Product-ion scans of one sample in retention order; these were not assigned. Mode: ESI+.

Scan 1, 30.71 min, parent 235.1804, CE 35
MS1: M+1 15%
87.0642	63;
86.0585	999

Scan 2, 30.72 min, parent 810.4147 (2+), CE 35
1221.5330	71;
1165.4895	106;
1164.4180	198;
1065.4453	84;
802.4944	92;
801.7855	253;
788.0981	196;
737.4295	188;
736.5854	999;
723.0828	90;
722.4243	67;
680.4782	312;
679.8351	298;
666.5947	68

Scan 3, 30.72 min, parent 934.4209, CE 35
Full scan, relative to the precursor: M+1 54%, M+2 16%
917.2756	999;
916.4210	700;
906.2635	40;
900.3417	240;
899.4529	194;
898.5874	33;
889.2192	35;
872.1979	30;
802.2706	31;
634.1880	45;
616.1970	39

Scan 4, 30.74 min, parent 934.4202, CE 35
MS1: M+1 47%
918.2661	233;
917.2434	999;
916.4130	470;
906.1870	36;
901.3095	47;
900.2285	225;
899.2543	106;
872.1445	31;
634.2172	41;
616.1368	35

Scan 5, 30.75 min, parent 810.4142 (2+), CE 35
1221.5200	154;
1165.4686	167;
1164.4397	331;
1065.4390	144;
801.9678	455;
788.4894	182;
787.8073	136;
737.0491	898;
736.3596	999;
723.1127	132;
722.3126	116;
680.5353	510;
679.7937	408;
666.3260	130

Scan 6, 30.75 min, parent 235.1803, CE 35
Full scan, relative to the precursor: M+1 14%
166.0795	76;
87.0732	571;
86.0902	999

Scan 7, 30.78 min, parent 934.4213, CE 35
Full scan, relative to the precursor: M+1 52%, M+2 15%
918.2538	175;
917.2552	999;
916.2253	328;
906.1881	31;
901.2765	35;
900.3016	166;
899.4445	111;
634.2287	30

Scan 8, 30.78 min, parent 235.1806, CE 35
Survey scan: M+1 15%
87.1278	68;
86.0475	999

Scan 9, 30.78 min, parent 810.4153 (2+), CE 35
1222.4934	95;
1166.4423	73;
1165.4531	205;
1164.4688	145;
1065.4236	69;
802.1386	533;
788.2543	163;
737.4899	280;
736.7005	999;
723.0704	109;
680.4605	445;
679.8203	164;
666.5286	116;
665.9105	73

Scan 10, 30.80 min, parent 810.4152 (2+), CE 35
1222.5078	53;
1221.4651	84;
1165.5083	105;
1164.4259	176;
1065.3962	79;
801.7709	114;
788.0616	160;
737.5625	180;
736.5468	999;
722.6544	105;
680.5399	310;
679.7991	288;
666.6052	94;
665.8329	75

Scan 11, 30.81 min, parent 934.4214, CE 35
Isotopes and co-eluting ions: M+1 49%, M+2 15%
918.2937	171;
917.2693	999;
916.3138	406;
901.3168	41;
900.2481	199;
899.4219	108

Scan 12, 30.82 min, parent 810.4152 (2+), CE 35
1222.5203	108;
1221.4375	79;
1165.4824	210;
1164.5400	177;
1066.4564	90;
1065.3997	81;
802.2579	669;
788.2599	159;
737.1295	999;
736.3691	338;
722.7232	163;
681.0838	122;
680.1810	632;
666.2048	149

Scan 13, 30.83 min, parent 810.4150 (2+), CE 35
1222.5333	57;
1221.4963	76;
1165.4523	110;
1164.4742	179;
1065.3577	84;
801.8327	142;
788.0510	140;
737.4843	127;
736.5756	999;
728.0163	51;
722.5765	127;
680.5034	269;
679.7725	297;
665.7744	62

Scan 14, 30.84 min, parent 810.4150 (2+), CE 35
1221.3987	105;
1165.5271	205;
1164.3918	279;
1065.3467	149;
802.0543	382;
801.4536	136;
788.6279	186;
787.8036	118;
737.1553	944;
736.3724	999;
722.5943	176;
680.5109	478;
679.8261	464;
666.0811	194

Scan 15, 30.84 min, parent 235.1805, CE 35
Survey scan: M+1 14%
87.0723	48;
86.0034	999

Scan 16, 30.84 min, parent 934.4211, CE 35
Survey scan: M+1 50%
917.1982	999;
916.2071	449;
906.2540	35;
900.2473	171;
899.4614	133;
898.7015	41;
889.3307	32;
634.2281	42;
616.3892	46

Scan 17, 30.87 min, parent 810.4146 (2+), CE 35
1221.4907	129;
1165.4352	183;
1164.4875	342;
1065.4169	136;
994.3542	86;
802.0003	519;
788.0880	280;
737.1055	989;
736.3830	999;
723.0839	161;
722.3310	91;
681.0932	212;
680.0956	805;
666.0269	167

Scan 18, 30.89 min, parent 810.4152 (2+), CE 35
1221.4944	73;
1165.5027	131;
1164.3987	190;
1065.3417	73;
801.7922	116;
788.5734	125;
787.7700	98;
737.5058	202;
736.5554	999;
722.6534	131;
681.0060	110;
680.3859	212;
679.7798	283;
665.8397	90

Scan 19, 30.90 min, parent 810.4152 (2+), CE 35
1222.4817	45;
1221.4512	77;
1165.4960	105;
1164.4662	187;
1065.3826	80;
994.4022	45;
801.9650	333;
788.1207	152;
737.5084	196;
736.5573	999;
722.6370	120;
681.0969	110;
680.0209	473;
666.0716	125

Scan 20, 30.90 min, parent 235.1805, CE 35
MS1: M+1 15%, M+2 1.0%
87.0704	61;
86.0576	999

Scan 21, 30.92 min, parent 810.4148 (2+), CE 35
1222.4877	64;
1221.5081	86;
1165.4978	120;
1164.3906	201;
1065.3683	82;
801.7429	128;
788.5967	87;
787.8286	93;
737.5096	220;
736.5577	999;
722.6182	114;
681.0118	92;
680.0501	523;
666.1361	125

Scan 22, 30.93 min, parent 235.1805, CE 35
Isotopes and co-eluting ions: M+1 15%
87.0767	63;
86.0154	999

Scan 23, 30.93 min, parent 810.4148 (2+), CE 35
1221.5063	72;
1165.4741	107;
1164.4443	197;
1065.4601	79;
802.6616	62;
801.7933	228;
788.1075	164;
737.5519	214;
736.5897	999;
722.6717	116;
680.9299	85;
680.0822	493;
666.6031	72;
665.8660	68

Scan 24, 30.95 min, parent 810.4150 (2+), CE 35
1221.5081	91;
1165.4528	131;
1164.3907	188;
1065.3396	69;
801.8653	177;
793.1010	63;
788.5309	94;
787.7906	68;
737.5308	162;
736.5928	999;
722.6639	109;
680.5065	276;
679.7629	312;
666.0425	111

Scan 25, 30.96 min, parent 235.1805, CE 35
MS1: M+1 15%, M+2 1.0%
87.0629	64;
86.0411	999

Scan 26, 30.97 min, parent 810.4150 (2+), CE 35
1221.4883	60;
1165.4764	133;
1164.4269	182;
1065.3361	82;
801.7749	277;
793.8816	59;
788.4754	66;
787.8476	102;
737.5300	207;
736.5770	999;
722.5803	101;
681.0225	120;
680.0664	477;
666.1302	119

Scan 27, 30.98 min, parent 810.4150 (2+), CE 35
1222.4813	95;
1221.4478	123;
1165.4529	224;
1164.3792	287;
1065.4658	130;
801.7675	219;
788.1238	255;
737.0267	999;
736.2933	981;
722.6479	245;
681.0231	172;
680.0793	794;
666.7433	132;
665.8149	110

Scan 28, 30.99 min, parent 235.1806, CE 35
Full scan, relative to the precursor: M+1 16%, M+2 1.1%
87.0470	58;
86.0308	999

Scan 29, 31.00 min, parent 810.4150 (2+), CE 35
1221.4604	65;
1165.4155	101;
1164.4192	180;
1065.4482	67;
802.4302	68;
801.7404	210;
788.4472	72;
787.7911	81;
737.5803	163;
736.6052	999;
723.1063	60;
681.1078	109;
680.0479	471;
666.1461	114

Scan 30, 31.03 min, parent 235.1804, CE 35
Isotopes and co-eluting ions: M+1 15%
87.1001	53;
86.0347	999

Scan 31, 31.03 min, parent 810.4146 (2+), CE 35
1221.4214	64;
1165.5034	122;
1164.4407	188;
1065.3547	64;
802.0601	259;
801.3914	60;
788.4370	92;
787.7332	76;
737.5480	183;
736.5746	999;
722.6018	101;
680.5161	261;
679.8220	264;
666.5415	72

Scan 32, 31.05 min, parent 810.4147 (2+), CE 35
1221.4207	121;
1165.4683	199;
1164.4751	334;
1065.3857	130;
801.9604	197;
788.5762	154;
787.7770	128;
737.0399	819;
736.3849	999;
723.1385	107;
722.4022	148;
680.2833	869;
666.4822	121;
665.8297	106

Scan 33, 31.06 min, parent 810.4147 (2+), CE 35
1221.4009	100;
1165.4290	174;
1164.4250	315;
1065.3906	128;
801.9052	510;
788.1442	268;
738.0935	95;
737.0565	922;
736.3702	999;
722.6154	212;
681.0535	223;
680.0051	749;
666.4479	133;
665.8445	114

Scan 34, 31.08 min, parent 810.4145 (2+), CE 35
1222.4727	67;
1221.4478	109;
1166.5000	68;
1165.5057	156;
1164.4200	303;
1065.4854	140;
802.0054	142;
788.0548	181;
737.1389	737;
736.3515	999;
722.6286	214;
681.1236	119;
680.0671	758;
666.0507	195

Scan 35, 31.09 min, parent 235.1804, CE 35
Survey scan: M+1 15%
87.0919	61;
86.0725	999

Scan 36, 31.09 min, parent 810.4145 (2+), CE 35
1221.4904	129;
1165.4366	174;
1164.4457	289;
1065.3815	113;
802.5301	145;
801.7773	467;
788.0596	233;
738.0154	122;
737.0022	999;
736.3100	898;
723.1048	126;
680.5967	521;
679.8310	421;
666.0855	209

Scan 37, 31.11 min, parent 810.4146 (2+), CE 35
1221.4926	117;
1165.4678	182;
1164.4727	253;
1065.4424	135;
801.7487	198;
793.1149	110;
788.1054	266;
737.0623	834;
736.3579	999;
722.3406	116;
680.2522	782;
679.6333	156;
666.5915	128;
665.8391	134

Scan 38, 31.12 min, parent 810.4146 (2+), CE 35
1221.4819	68;
1165.4646	115;
1164.4503	174;
1065.4685	80;
802.4208	75;
801.7618	255;
793.5354	74;
788.0884	155;
737.5205	206;
736.5893	999;
722.5557	101;
681.1066	108;
680.0472	439;
666.0664	118

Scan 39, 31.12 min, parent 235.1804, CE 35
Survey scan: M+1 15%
87.1522	66;
86.0434	999

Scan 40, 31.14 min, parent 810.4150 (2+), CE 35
1221.4410	101;
1165.4729	196;
1164.3809	295;
1065.3751	114;
801.8522	270;
788.4241	180;
787.7811	97;
737.1392	937;
736.3322	999;
723.0561	172;
680.4755	499;
679.7930	436;
666.5293	166;
665.7823	103

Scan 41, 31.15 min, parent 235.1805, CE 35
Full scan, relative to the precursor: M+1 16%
87.0481	59;
86.0399	999

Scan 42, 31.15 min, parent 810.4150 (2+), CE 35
1221.5087	117;
1165.4868	196;
1164.4635	282;
1065.3846	132;
802.4453	111;
801.7092	358;
787.8235	161;
737.9544	116;
737.0496	839;
736.3743	999;
722.6181	189;
681.1085	185;
680.0832	758;
666.1429	195

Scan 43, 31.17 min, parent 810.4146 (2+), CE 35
1221.4552	80;
1165.5046	123;
1164.4126	193;
1065.3584	84;
802.1075	96;
793.5262	66;
788.5103	98;
787.7784	88;
737.5240	204;
736.5361	999;
722.5848	151;
680.5371	246;
679.8469	337;
666.0577	135

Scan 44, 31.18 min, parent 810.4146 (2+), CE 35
1222.5071	53;
1221.4252	70;
1165.4916	103;
1164.4521	196;
1065.3737	81;
801.9091	286;
793.1330	60;
788.1028	164;
737.5861	225;
736.5834	999;
722.6167	126;
681.1786	96;
680.0819	523;
666.0886	106

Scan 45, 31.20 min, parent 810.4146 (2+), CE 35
1222.5709	58;
1221.5031	78;
1165.4791	115;
1164.4385	195;
1065.4650	79;
801.7173	126;
793.0818	56;
788.0096	146;
737.5056	231;
736.5444	999;
722.6586	128;
681.1104	106;
680.0847	501;
666.0881	120

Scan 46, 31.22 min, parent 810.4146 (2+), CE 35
1221.5576	125;
1165.4537	176;
1164.4279	292;
1065.4563	113;
802.4850	118;
801.7521	417;
788.1235	272;
737.0095	999;
736.3132	829;
722.6159	189;
680.4900	430;
679.8050	437;
666.4771	144;
665.8180	104

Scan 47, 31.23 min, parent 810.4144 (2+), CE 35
1221.4530	79;
1165.5056	112;
1164.4297	188;
1065.3621	85;
801.7645	150;
788.4743	70;
787.8331	103;
737.5287	218;
736.5400	999;
723.2713	86;
722.3975	82;
681.0204	104;
680.0515	509;
666.1376	125

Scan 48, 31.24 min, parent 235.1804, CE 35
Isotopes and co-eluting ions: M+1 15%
87.0626	64;
86.0435	999

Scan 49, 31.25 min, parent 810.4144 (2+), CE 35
1221.5198	150;
1165.4833	205;
1164.4673	289;
1065.4615	150;
802.4764	152;
801.7291	413;
788.7386	146;
787.8098	171;
738.0089	122;
737.0417	999;
736.3815	977;
681.0152	173;
680.0562	833;
666.0585	173

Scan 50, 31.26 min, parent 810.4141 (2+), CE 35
1222.5521	51;
1221.4615	88;
1165.4282	108;
1164.4231	164;
1065.4148	79;
801.9438	126;
793.5439	73;
788.0388	139;
737.5901	146;
736.5939	999;
722.6144	122;
680.4667	262;
679.8238	244;
665.9528	91

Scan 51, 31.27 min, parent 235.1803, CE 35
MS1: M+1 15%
87.0530	63;
86.0557	999

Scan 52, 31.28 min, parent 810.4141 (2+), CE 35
1222.4590	94;
1221.4694	121;
1165.5192	203;
1164.4995	282;
1065.4126	128;
802.0107	452;
788.4494	139;
787.8195	139;
737.0562	969;
736.3909	999;
723.1050	134;
680.5009	500;
679.8248	457;
666.0709	194

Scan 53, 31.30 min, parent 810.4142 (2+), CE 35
1221.5522	112;
1165.5051	194;
1164.4784	300;
1065.4535	124;
801.7647	186;
793.1837	94;
787.9812	229;
737.0900	799;
736.3537	999;
723.4634	95;
722.4952	166;
681.0682	165;
680.0110	736;
666.0473	225

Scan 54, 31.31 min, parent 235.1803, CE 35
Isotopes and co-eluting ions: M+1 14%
87.1430	50;
86.0555	999

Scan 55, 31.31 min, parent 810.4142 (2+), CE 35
1221.3687	77;
1165.4846	135;
1164.3862	191;
1065.3816	77;
801.8944	315;
788.0041	150;
737.4962	210;
736.5622	999;
722.6402	131;
681.0793	95;
680.4164	220;
679.7952	267;
666.6017	75;
665.7845	64

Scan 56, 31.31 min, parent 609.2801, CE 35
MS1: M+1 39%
578.2986	362;
449.2534	921;
448.2223	561;
437.1500	129;
436.1550	87;
398.2222	999;
397.2008	493;
369.2401	94;
368.2603	60;
366.2123	117;
365.2399	75;
236.0972	57;
196.1028	69;
195.0101	140

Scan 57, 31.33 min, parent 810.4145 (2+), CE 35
1221.4670	122;
1165.4524	162;
1164.3887	307;
1065.4224	123;
802.0613	173;
788.5168	124;
787.7928	120;
737.5198	308;
736.8729	623;
736.2677	999;
722.3391	103;
680.9964	151;
680.0454	744;
665.8250	124

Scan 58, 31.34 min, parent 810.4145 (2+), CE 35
1221.4844	131;
1165.5095	185;
1164.4724	318;
1065.4304	149;
801.7802	387;
788.0780	275;
738.0429	96;
737.0636	969;
736.4094	999;
723.0989	112;
722.3469	103;
681.1030	185;
680.0735	789;
666.1033	205

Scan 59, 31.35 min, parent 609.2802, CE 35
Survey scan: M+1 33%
578.2947	346;
577.5109	93;
449.2108	976;
448.2159	659;
437.2264	139;
436.1996	123;
398.2191	999;
397.2424	585;
369.1703	92;
368.3328	66;
366.2182	126;
365.2031	99;
236.0928	67;
195.0353	181

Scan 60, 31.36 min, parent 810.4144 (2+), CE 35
1222.5349	91;
1221.4565	115;
1165.4585	185;
1164.4659	328;
1065.4421	125;
801.7083	181;
793.2966	100;
788.0114	241;
737.0517	799;
736.3716	999;
722.6302	185;
681.0941	160;
680.0486	816;
666.1001	167

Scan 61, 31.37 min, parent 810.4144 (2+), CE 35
1221.5076	123;
1165.4828	173;
1164.4985	280;
1065.4243	115;
801.8427	434;
793.6094	92;
788.0728	245;
737.0151	999;
736.3403	813;
723.2264	139;
722.3964	100;
680.5372	434;
679.8607	445;
665.8257	110

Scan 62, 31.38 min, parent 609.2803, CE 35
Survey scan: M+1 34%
578.3201	389;
577.3805	71;
449.2429	980;
448.2271	716;
437.1801	145;
436.1710	104;
398.2745	999;
397.2537	639;
369.3148	105;
368.1667	76;
366.2687	119;
365.2685	84;
236.1783	80;
195.0740	155

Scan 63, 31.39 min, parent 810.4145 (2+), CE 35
1221.4731	132;
1165.4615	183;
1164.4685	316;
1065.4509	135;
801.6889	205;
793.0892	117;
788.0847	243;
737.1072	921;
736.3411	999;
723.0480	124;
722.4075	95;
681.0522	181;
680.0664	887;
666.0943	229

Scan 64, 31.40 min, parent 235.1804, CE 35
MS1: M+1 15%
87.0667	61;
86.0678	999

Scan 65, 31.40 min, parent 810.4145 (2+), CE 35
1221.5020	148;
1165.4794	206;
1164.4014	355;
1065.4005	138;
801.9839	509;
793.5486	115;
788.0624	305;
737.0698	900;
736.3761	999;
723.1400	140;
722.4420	134;
681.0839	144;
680.1113	899;
666.4756	147

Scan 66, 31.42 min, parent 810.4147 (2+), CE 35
1221.4730	74;
1165.4517	124;
1164.4153	190;
1065.3246	74;
801.8195	157;
788.5228	90;
787.8107	78;
737.6392	197;
736.5421	999;
722.6386	148;
680.5135	266;
679.7747	278;
666.5388	75;
665.7718	62

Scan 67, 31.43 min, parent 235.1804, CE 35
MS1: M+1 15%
87.0548	51;
86.0434	999

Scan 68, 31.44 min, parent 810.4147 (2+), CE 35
1222.4443	53;
1221.3828	82;
1165.4902	118;
1164.4934	162;
1065.4333	90;
801.9855	322;
788.5621	127;
787.7718	119;
737.4999	212;
736.5577	999;
722.6558	124;
680.5759	316;
679.7776	263;
666.0662	121

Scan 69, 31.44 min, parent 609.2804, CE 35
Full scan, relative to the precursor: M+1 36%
578.2690	306;
577.3797	59;
449.2202	955;
448.1956	640;
437.1425	114;
436.2265	81;
398.2495	999;
397.1917	606;
369.1815	89;
368.2047	76;
366.2150	131;
365.2374	81;
236.1200	78;
195.0435	170

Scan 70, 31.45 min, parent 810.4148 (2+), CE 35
1221.4678	101;
1165.4353	191;
1164.3801	338;
1065.5308	161;
801.9659	193;
793.1783	104;
788.0894	290;
736.9993	999;
736.3280	962;
723.1389	105;
722.4120	152;
681.0280	250;
680.0099	822;
666.4202	134

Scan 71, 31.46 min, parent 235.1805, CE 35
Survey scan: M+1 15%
87.0476	60;
86.0458	999

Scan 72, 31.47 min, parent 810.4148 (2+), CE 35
1221.4736	74;
1165.5354	126;
1164.4598	195;
1065.3839	83;
802.4579	70;
801.7424	285;
788.5229	94;
787.8267	77;
737.5308	208;
736.5494	999;
722.6317	131;
680.9763	132;
680.0038	429;
666.0147	126

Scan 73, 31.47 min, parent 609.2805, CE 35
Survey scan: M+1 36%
578.2238	328;
577.4456	67;
449.2216	996;
448.2039	642;
437.1914	118;
436.2284	84;
398.2554	999;
397.2307	613;
369.1591	122;
366.2549	135;
365.2399	96;
236.1147	83;
196.1798	72;
195.0936	190

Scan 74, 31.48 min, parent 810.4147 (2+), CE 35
1222.4673	54;
1221.4138	78;
1165.4784	100;
1164.4646	176;
1065.3760	73;
801.7903	169;
793.1948	46;
788.0416	144;
737.5416	185;
736.5771	999;
722.6368	117;
681.1149	95;
680.0898	468;
666.1524	101

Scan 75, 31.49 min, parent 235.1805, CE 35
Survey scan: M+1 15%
87.1125	65;
86.0492	999

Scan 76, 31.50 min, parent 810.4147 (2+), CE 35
1221.4807	134;
1165.4888	204;
1164.4131	298;
1065.3921	121;
801.9272	483;
788.5568	135;
787.8938	169;
737.1447	999;
736.3795	934;
722.6761	209;
680.5508	406;
679.8401	487;
666.4940	97;
665.8353	119

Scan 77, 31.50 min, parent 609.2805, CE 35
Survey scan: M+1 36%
578.2828	356;
449.2014	945;
448.2421	576;
437.1650	135;
436.2173	80;
398.2298	999;
397.2424	513;
369.3101	88;
368.2237	68;
366.2549	133;
365.2529	68;
236.1473	72;
196.1866	60;
195.1198	167

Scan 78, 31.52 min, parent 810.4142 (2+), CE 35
1221.5028	81;
1165.4818	111;
1164.4672	178;
1065.4525	90;
801.6992	138;
788.6371	77;
787.7876	103;
736.7328	999;
736.0891	75;
722.9951	75;
722.3830	85;
681.0629	109;
680.0258	486;
666.0562	132

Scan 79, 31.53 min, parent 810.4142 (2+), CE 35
1221.5359	69;
1165.4635	119;
1164.4701	197;
1065.4172	72;
802.5981	98;
801.7401	254;
788.4007	84;
787.7781	74;
737.6285	172;
736.6061	999;
722.5947	126;
680.5516	314;
679.7476	250;
666.1454	111

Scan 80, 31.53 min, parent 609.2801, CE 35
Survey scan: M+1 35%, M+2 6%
578.3007	340;
449.2119	999;
448.2195	663;
437.2737	123;
436.2744	94;
398.2380	910;
397.2367	615;
369.2300	105;
368.2440	91;
366.2101	102;
365.2819	92;
236.0587	64;
196.1319	63;
195.0522	163

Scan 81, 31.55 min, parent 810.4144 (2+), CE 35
1221.4714	122;
1165.4766	200;
1164.4299	320;
1065.4255	121;
801.7795	230;
793.5570	117;
788.0517	226;
737.1060	842;
736.3856	999;
722.5324	204;
681.0596	162;
680.0538	730;
666.4636	127;
665.7968	92

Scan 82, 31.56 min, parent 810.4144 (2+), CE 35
1221.4808	101;
1165.4514	186;
1164.4562	300;
1065.3817	134;
802.4240	102;
801.7248	335;
788.5983	160;
787.8185	122;
737.1050	999;
736.2744	801;
722.6212	169;
681.0695	162;
680.0448	712;
666.0235	177

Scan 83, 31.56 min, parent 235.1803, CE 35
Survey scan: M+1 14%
87.0575	64;
86.0799	999

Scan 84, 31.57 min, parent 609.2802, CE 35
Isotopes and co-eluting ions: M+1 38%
578.2435	322;
577.2401	62;
449.2478	887;
448.2218	721;
437.1697	108;
436.2410	76;
398.2401	999;
397.2133	604;
369.3060	83;
368.2079	70;
366.2076	140;
365.2717	78;
236.1562	73;
195.0861	178

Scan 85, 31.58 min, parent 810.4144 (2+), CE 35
1221.5316	95;
1165.4973	122;
1164.4319	219;
1065.4233	80;
801.7776	151;
793.1134	59;
788.6155	112;
787.7876	103;
737.5485	191;
736.5312	999;
722.5923	143;
681.0571	121;
680.0170	545;
666.0717	143

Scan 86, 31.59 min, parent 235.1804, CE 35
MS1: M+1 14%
87.0558	54;
86.0514	999

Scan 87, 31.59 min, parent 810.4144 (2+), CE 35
1221.6980	63;
1165.3884	132;
1164.4951	164;
1065.4161	81;
801.7620	284;
793.3660	64;
788.0624	146;
737.5685	230;
736.6006	999;
723.0638	73;
722.4165	78;
681.1277	131;
680.0852	525;
666.1232	109

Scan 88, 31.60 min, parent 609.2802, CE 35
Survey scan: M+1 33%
578.2924	403;
577.3245	61;
449.2193	993;
448.2046	646;
437.2285	156;
436.2189	109;
398.2258	999;
397.2299	569;
369.2572	106;
368.2385	88;
366.2038	135;
365.1426	83;
236.1649	80;
195.0417	163

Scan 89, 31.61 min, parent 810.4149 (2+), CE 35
1221.4628	82;
1165.4641	130;
1164.4843	157;
1065.3889	80;
801.8353	159;
788.6339	92;
787.7891	107;
737.5383	220;
736.5618	999;
722.6517	124;
681.1428	85;
680.3985	201;
679.7897	296;
666.0817	123

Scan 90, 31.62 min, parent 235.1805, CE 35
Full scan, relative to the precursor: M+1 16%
87.0432	62;
86.0504	999

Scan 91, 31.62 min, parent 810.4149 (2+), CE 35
1221.5498	105;
1165.4128	175;
1164.5005	307;
1065.4458	109;
801.8914	473;
788.1184	229;
738.0738	82;
737.0489	999;
736.2905	909;
723.3065	149;
722.3655	97;
680.5406	409;
679.8613	467;
666.0899	177

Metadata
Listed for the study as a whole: Jatropha curcas, blank sample
Mass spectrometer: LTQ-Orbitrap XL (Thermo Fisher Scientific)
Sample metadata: organism: Jatropha curcas; isolate: KDRI2022_SE15_JC0004; dev stage: stage 4
Title: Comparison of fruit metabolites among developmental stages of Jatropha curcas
